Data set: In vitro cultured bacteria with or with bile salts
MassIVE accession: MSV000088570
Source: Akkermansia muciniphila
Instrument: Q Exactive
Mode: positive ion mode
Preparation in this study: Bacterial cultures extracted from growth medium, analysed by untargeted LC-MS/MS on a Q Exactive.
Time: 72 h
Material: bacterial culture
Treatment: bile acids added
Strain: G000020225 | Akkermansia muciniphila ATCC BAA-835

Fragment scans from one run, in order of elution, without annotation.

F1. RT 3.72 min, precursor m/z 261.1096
# MZ,rel. int.
70.0655,4
80.9480,9
86.0966,4
90.9767,10
114.0600,3
120.0809,6
133.1065,3
197.0261,3
257.0988,3
261.1098,100

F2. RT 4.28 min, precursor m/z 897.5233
# MZ,rel. int.
80.9480,100
82.9450,14
342.1696,1
431.2766,3
453.2583,11
454.2624,3
473.2633,1
489.2351,21
490.2391,4
491.2329,3
734.1362,1
747.5730,1

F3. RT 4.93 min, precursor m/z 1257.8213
# MZ,rel. int.
60.0593,2
80.9480,100
82.9450,12
84.9603,2
91.8897,7
147.8530,2
202.1059,2
208.2502,2
250.2103,2
258.3108,2
281.7240,2
316.2320,2
333.3466,2
353.7154,2
437.2637,8
473.2404,38
474.2438,7
475.2370,4
517.8653,3
525.0635,2
552.3712,3
787.5444,3

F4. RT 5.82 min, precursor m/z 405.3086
# MZ,rel. int.
80.9481,8
90.9767,11
91.8896,18
113.8454,6
137.0693,18
179.0793,9
180.8909,8
379.1986,6
405.3087,100

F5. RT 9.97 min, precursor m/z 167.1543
# MZ,rel. int.
70.0654,3
84.9598,100
85.9630,1
98.0599,1
102.9703,18
103.0543,1
120.0809,23
120.9810,6
121.0842,11
125.9863,3
128.0195,3
143.9969,5
146.0302,3
167.1544,18
